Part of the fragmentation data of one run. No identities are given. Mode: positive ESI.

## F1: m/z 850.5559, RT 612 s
Dominant (50-100%): 146.9841 / 782.5629 | Major (15-50%): 184.0734 / 577.4775 / 599.4968 / 723.4923 / 724.4988 / 783.5615 | Minor (4-15%): 164.9947 / 226.9547 / 250.0482 / 577.5236 / 578.5207 / 600.5049 / 720.4972 / 779.5034 / 780.5316 / 784.5603

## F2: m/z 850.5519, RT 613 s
Dominant (50-100%): 146.9814 / 599.4952 / 782.5670 | Major (15-50%): 184.0752 / 577.5186 / 723.4972 / 724.4827 / 783.5691 | Minor (4-15%): 164.9966 / 250.0424 / 467.2576 / 578.5114 / 600.4776 / 778.5317 / 780.5134 / 784.4706 / 784.5692 / 848.6608

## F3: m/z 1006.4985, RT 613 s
Dominant (50-100%): 802.5278 | Major (15-50%): 146.9821 / 226.9445 / 619.4621 / 620.4719 / 743.4610 / 744.4590 / 802.4106 / 803.5427 / 870.5121 / 1003.1986 / 1003.2489 / 1004.2206 / 1004.2579 | Minor (4-15%): 782.5256 / 804.5031 / 804.5493 / 810.6033

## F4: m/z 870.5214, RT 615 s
Dominant (50-100%): 619.4623 / 743.4594 / 802.5311 | Major (15-50%): 146.9807 / 620.4702 / 744.4566 / 803.5376 / 804.5420 | Minor (4-15%): 158.9635 / 226.9500 / 313.2592 / 597.4772 / 621.4737 / 743.3138 / 743.3487 / 745.4851 / 802.3820 / 811.5881

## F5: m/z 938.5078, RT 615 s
Dominant (50-100%): 619.4620 / 743.4658 / 802.5351 / 803.5314 | Major (15-50%): 146.9821 / 226.9536 / 620.4641 / 621.4760 / 744.4565 | Minor (4-15%): 487.2015 / 597.4793 / 745.4604 / 782.5254 / 802.4324 / 804.4948 / 804.5460 / 805.5437 / 810.5866

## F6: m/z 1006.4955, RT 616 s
Dominant (50-100%): 802.5343 | Major (15-50%): 146.9833 / 619.4684 / 743.4518 / 803.5339 / 804.5488 | Minor (4-15%): 226.9477 / 620.4774 / 744.4518 / 747.4833 / 751.5148 / 782.5605 / 802.4123 / 810.6019 / 828.5333 / 870.5242 / 1003.2446 / 1004.2210

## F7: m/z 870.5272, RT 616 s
Dominant (50-100%): 146.9826 / 619.4711 / 743.4667 / 802.5355 | Major (15-50%): 620.4694 / 744.4686 / 803.5419 / 804.5405 | Minor (4-15%): 164.9928 / 226.9464 / 487.2118 / 597.4660 / 597.4992 / 619.3656 / 621.4594 / 745.4612 / 802.4175 / 804.4764

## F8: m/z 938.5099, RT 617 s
Dominant (50-100%): 146.9828 / 619.4648 / 743.4606 / 802.5317 / 803.5438 | Major (15-50%): 226.9471 / 620.4765 / 744.4660 / 804.5353 | Minor (4-15%): 146.9536 / 313.2716 / 597.4871 / 598.4569 / 621.4760 / 783.5750 / 802.4149 / 803.4736 / 810.6069

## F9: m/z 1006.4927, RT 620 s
Dominant (50-100%): 802.5302 / 803.5410 | Major (15-50%): 146.9833 / 226.9525 / 619.4682 / 743.4646 / 744.4737 / 804.5571 | Minor (4-15%): 619.4269 / 620.4759 / 752.5047 / 756.5396 / 802.3559 / 802.4066 / 803.4308 / 805.5322 / 810.5846 / 1004.2670

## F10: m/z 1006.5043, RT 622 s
Dominant (50-100%): 802.5389 | Major (15-50%): 146.9823 / 619.4629 / 620.4653 / 743.4594 / 803.5381 / 810.5959 | Minor (4-15%): 184.0699 / 216.9137 / 226.9565 / 620.3598 / 744.4155 / 744.4814 / 802.4240 / 804.5132 / 811.5864 / 828.5322 / 870.5278

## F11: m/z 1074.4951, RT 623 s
Dominant (50-100%): 802.5361 / 803.5350 | Major (15-50%): 619.4410 / 619.4742 / 743.4643 | Minor (4-15%): 146.9812 / 226.9481 / 620.4768 / 744.3881 / 744.4683 / 782.5740 / 802.3116 / 803.4410 / 804.5045 / 804.5458 / 811.5968 / 828.5541 / 870.5441

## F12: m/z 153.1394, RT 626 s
Dominant (50-100%): 153.1400 | Minor (4-15%): 96.0818 / 97.0939 / 103.0506 / 125.1081 / 126.1086 / 138.0952

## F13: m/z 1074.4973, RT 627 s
Dominant (50-100%): 802.5367 | Major (15-50%): 146.9862 / 743.4733 / 744.4632 / 782.5741 / 802.4576 / 803.5417 | Minor (4-15%): 146.9635 / 226.9434 / 362.9147 / 619.4642 / 620.4360 / 782.5452 / 783.5779 / 802.3712 / 804.5238 / 828.5432 / 850.5484

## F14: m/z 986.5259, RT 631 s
Dominant (50-100%): 782.5702 | Major (15-50%): 146.9828 / 226.9485 / 599.4971 / 723.4916 / 782.5150 / 783.5314 / 783.5737 | Minor (4-15%): 117.0745 / 577.4831 / 721.4641 / 724.4832 / 725.5031 / 779.5497 / 780.5438 / 784.5602 / 802.5262 / 803.5119

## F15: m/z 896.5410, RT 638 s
Dominant (50-100%): 146.9844 / 645.4875 / 769.4733 / 828.5543 / 829.5690 | Major (15-50%): 226.9505 / 646.4916 / 770.4824 / 830.5728 / 832.5790 | Minor (4-15%): 599.5083 / 616.5753 / 623.5059 / 645.4174 / 647.4976 / 649.5187 / 782.5770 / 828.4120

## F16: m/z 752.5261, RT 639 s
Dominant (50-100%): 146.9837 / 184.0746 / 616.5557 / 709.3796 | Major (15-50%): 569.4578 / 570.4579 / 617.5688 / 686.6370 / 693.4440 / 710.3735 / 711.3876 / 712.3872 | Minor (4-15%): 164.9939 / 547.4672 / 618.5672 / 687.6462 / 709.2850 / 752.5199

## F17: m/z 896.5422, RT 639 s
Dominant (50-100%): 146.9845 / 645.4885 / 769.4823 / 828.5547 / 829.5425 | Major (15-50%): 623.4916 / 646.4853 / 769.4067 / 770.4874 / 829.4722 / 830.5621 | Minor (4-15%): 624.4948 / 770.4291 / 773.4958 / 802.5390 / 831.5505 / 832.5253 / 832.5950

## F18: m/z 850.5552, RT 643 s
Dominant (50-100%): 146.9827 / 782.5717 | Major (15-50%): 577.5217 / 599.5042 / 600.5103 / 723.4914 / 724.5023 / 783.5724 | Minor (4-15%): 184.0731 / 226.9552 / 578.5089 / 601.5248 / 724.4616 / 778.5210 / 781.5850 / 782.4058 / 784.4616 / 784.5544

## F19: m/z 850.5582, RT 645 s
Dominant (50-100%): 146.9823 / 782.5688 | Major (15-50%): 577.5045 / 599.4969 / 600.4882 / 723.4930 / 724.4836 / 783.5820 | Minor (4-15%): 146.9468 / 184.0716 / 226.9546 / 599.4031 / 601.5115 / 725.5097 / 779.4998 / 784.4575 / 784.5652 / 785.5589

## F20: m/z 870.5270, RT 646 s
Dominant (50-100%): 146.9816 / 619.4706 / 743.4626 / 802.5336 / 803.5388 | Major (15-50%): 226.9531 / 620.4612 / 744.4582 / 745.4669 | Minor (4-15%): 158.9670 / 313.2882 / 597.4970 / 598.4908 / 619.3533 / 621.4761 / 802.3665 / 804.5305 / 810.6119

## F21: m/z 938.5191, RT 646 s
Dominant (50-100%): 146.9823 / 802.5395 / 803.5403 | Major (15-50%): 226.9502 / 619.4758 / 620.4693 / 743.4589 | Minor (4-15%): 313.2670 / 362.9277 / 430.9142 / 598.5035 / 600.5132 / 621.4789 / 744.4694 / 745.4635 / 782.5801 / 802.3871 / 804.5363

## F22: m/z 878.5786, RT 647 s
Dominant (50-100%): 146.9849 / 751.5233 / 810.5972 | Major (15-50%): 200.9583 / 226.9553 / 627.5405 / 751.4763 / 752.5289 / 810.5229 / 811.5945 / 812.6063 | Minor (4-15%): 270.9870 / 605.5037 / 605.5404 / 627.4482 / 753.5608 / 808.5776 / 812.4745

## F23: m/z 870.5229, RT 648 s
Dominant (50-100%): 146.9835 / 619.4669 / 620.4725 / 743.4653 / 802.5378 | Major (15-50%): 226.9463 / 744.4634 / 803.5370 | Minor (4-15%): 158.9712 / 313.2726 / 597.4889 / 619.3577 / 621.4669 / 743.3582 / 744.4072 / 745.4684 / 804.5037 / 804.5513

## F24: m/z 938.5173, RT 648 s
Dominant (50-100%): 146.9834 / 619.4670 / 802.5328 | Major (15-50%): 226.9510 / 620.4734 / 743.4257 / 743.4634 / 744.4577 / 803.5388 | Minor (4-15%): 313.2839 / 430.9061 / 597.4670 / 598.4951 / 620.4201 / 723.4788 / 745.4300 / 782.5602 / 803.3511

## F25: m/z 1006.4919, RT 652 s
Dominant (50-100%): 802.5407 | Major (15-50%): 146.9842 / 226.9503 / 619.4723 / 743.4701 / 744.4559 / 782.5654 / 803.5294 / 810.5964 | Minor (4-15%): 313.2705 / 430.9182 / 619.4182 / 620.4891 / 645.4952 / 802.3914 / 804.5283 / 811.6230 / 870.5003

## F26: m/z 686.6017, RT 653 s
Dominant (50-100%): 686.5956 | Major (15-50%): 616.5577 | Minor (4-15%): 226.9595 / 617.4380 / 617.5723 | Trace (0-4%): 669.5314

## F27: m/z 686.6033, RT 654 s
Dominant (50-100%): 686.6025 | Minor (4-15%): 226.9459 / 616.5571 / 619.5247 | Trace (0-4%): 158.9576 / 219.1059 / 322.2517 / 549.4674 / 616.4924 / 617.5567 / 618.5306 / 620.5103

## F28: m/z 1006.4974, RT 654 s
Dominant (50-100%): 802.5291 | Major (15-50%): 146.9857 / 743.4630 / 803.5391 / 804.5545 | Minor (4-15%): 146.9648 / 226.9536 / 619.4423 / 619.4719 / 620.4515 / 743.3992 / 744.4382 / 752.5329 / 782.5605 / 803.3447 / 805.5497 / 810.5850 / 871.5361

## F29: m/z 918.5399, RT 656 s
Dominant (50-100%): 146.9813 / 782.5667 | Major (15-50%): 226.9523 / 577.4979 / 599.4993 / 723.4195 / 723.4974 / 724.4906 / 783.5669 / 784.5635 | Minor (4-15%): 158.9638 / 578.5057 / 600.5015 / 601.5188 / 778.5179 / 782.4238 / 785.4786 / 802.5286

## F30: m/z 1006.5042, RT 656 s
Dominant (50-100%): 802.5479 / 803.5389 | Major (15-50%): 146.9823 / 226.9468 / 430.9070 / 619.4683 / 620.4669 / 743.4602 / 744.4746 / 782.5567 / 802.4554 / 810.5937 | Minor (4-15%): 243.9292 / 599.4888 / 620.4115 / 804.5032 / 804.5504 / 828.5269

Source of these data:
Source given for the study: animalia
MS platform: maXis
Preparation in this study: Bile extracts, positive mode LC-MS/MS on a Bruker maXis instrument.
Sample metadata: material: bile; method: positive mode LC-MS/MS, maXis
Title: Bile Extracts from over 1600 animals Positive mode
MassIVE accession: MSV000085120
